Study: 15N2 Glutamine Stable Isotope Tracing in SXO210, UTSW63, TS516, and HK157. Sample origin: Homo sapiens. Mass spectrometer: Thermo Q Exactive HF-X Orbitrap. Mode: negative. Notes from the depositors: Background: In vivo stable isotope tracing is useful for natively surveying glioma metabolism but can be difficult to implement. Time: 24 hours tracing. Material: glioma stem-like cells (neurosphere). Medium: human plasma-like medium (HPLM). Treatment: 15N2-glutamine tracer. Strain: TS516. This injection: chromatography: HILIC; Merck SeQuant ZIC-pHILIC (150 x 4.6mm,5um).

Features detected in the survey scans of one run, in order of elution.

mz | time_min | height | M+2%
168.985 | 11.54 | 5.7e4 | -
302.890 | 11.56 | 6.9e4 | -
116.952 | 11.56 | 6.6e4 | -
194.957 | 11.56 | 6.5e4 | -
194.855 | 11.60 | 7.1e4 | -
203.021 | 11.62 | 1.9e5 | -
601.009 | 11.62 | 1.7e5 | -
116.983 | 11.62 | 8.3e4 | -
300.000 | 11.62 | 6.1e4 | -
165.019 | 11.64 | 9.3e5 | -
579.027 | 11.64 | 8.7e5 | 4
96.969 | 11.64 | 5.8e5 | -
402.994 | 11.64 | 1.6e5 | -
622.991 | 11.64 | 1.1e5 | -
638.965 | 11.64 | 9.7e4 | -
141.047 | 11.64 | 4.9e4 | -
116.930 | 11.66 | 3.0e5 | -
616.983 | 11.66 | 8.0e4 | -
159.031 | 11.66 | 6.2e4 | -
170.942 | 11.66 | 5.9e4 | -
289.009 | 11.68 | 1.8e5 | -
230.032 | 11.68 | 4.9e4 | -
89.014 | 11.70 | 6.3e4 | -
660.947 | 11.70 | 5.2e4 | -
137.003 | 11.73 | 5.8e5 | -
116.025 | 11.73 | 1.8e5 | -
78.959 | 11.73 | 1.6e5 | -
338.988 | 11.73 | 1.0e5 | -
203.021 | 11.75 | 2.2e5 | -
246.981 | 11.75 | 1.9e5 | -
96.977 | 11.75 | 5.1e4 | -
344.958 | 11.79 | 1.1e5 | -
385.110 | 11.79 | 5.2e4 | -
154.947 | 11.81 | 4.8e5 | -
99.008 | 11.81 | 5.5e4 | -
212.021 | 11.83 | 8.6e5 | -
236.918 | 11.83 | 1.0e5 | -
384.959 | 11.83 | 5.7e4 | -
194.857 | 11.83 | 5.0e4 | -
185.118 | 11.83 | 4.9e4 | -
168.950 | 11.83 | 4.4e4 | -
131.082 | 11.85 | 1.7e5 | -
146.966 | 11.87 | 4.7e4 | -
165.019 | 11.89 | 8.8e5 | -
485.198 | 11.91 | 2.7e5 | -
213.085 | 11.93 | 7.0e4 | -
224.846 | 11.93 | 6.5e4 | -
72.993 | 11.95 | 1.7e5 | -
134.894 | 11.97 | 2.3e5 | -
101.062 | 11.99 | 8.5e4 | -
99.008 | 12.01 | 4.5e4 | -
116.930 | 12.03 | 4.9e5 | -
124.999 | 12.03 | 4.0e5 | -
194.901 | 12.03 | 1.2e5 | -
116.925 | 12.03 | 9.6e4 | -
141.013 | 12.03 | 5.3e4 | -
165.019 | 12.05 | 8.3e5 | -
384.951 | 12.05 | 6.4e4 | -
115.920 | 12.05 | 5.7e4 | -
212.021 | 12.07 | 8.8e5 | -
94.993 | 12.07 | 2.6e5 | -
194.856 | 12.07 | 1.5e5 | -
160.949 | 12.07 | 6.6e4 | -
144.975 | 12.07 | 6.0e4 | -
99.008 | 12.07 | 4.8e4 | -
76.970 | 12.09 | 1.6e5 | -
197.903 | 12.09 | 5.0e4 | -
196.904 | 12.11 | 1.7e5 | -
194.955 | 12.11 | 1.6e5 | -
351.860 | 12.11 | 8.6e4 | -
224.844 | 12.11 | 7.8e4 | -
194.911 | 12.11 | 7.6e4 | -
428.837 | 12.11 | 4.9e4 | -
116.905 | 12.12 | 2.3e5 | -
176.895 | 12.12 | 8.4e4 | -
118.927 | 12.16 | 3.7e5 | -
169.031 | 12.16 | 8.5e4 | -
236.887 | 12.16 | 5.5e4 | -
316.890 | 12.18 | 8.0e4 | -
360.932 | 12.18 | 6.3e4 | -
323.146 | 12.18 | 4.6e4 | -
192.911 | 12.20 | 6.8e5 | -
114.934 | 12.20 | 6.4e5 | -
136.891 | 12.20 | 2.0e5 | -
278.981 | 12.20 | 1.5e5 | -
274.880 | 12.20 | 1.5e5 | -
270.888 | 12.20 | 1.3e5 | -
216.853 | 12.20 | 9.4e4 | -
220.913 | 12.20 | 7.5e4 | -
138.910 | 12.20 | 7.2e4 | -
135.894 | 12.20 | 6.1e4 | -
294.831 | 12.20 | 4.5e4 | -
137.003 | 12.22 | 7.4e5 | -
134.894 | 12.22 | 6.3e5 | -
273.883 | 12.22 | 4.7e5 | -
350.860 | 12.22 | 2.8e5 | -
116.905 | 12.22 | 2.0e5 | -
99.926 | 12.22 | 1.5e5 | -
118.932 | 12.22 | 7.8e4 | -
168.949 | 12.22 | 6.9e4 | -
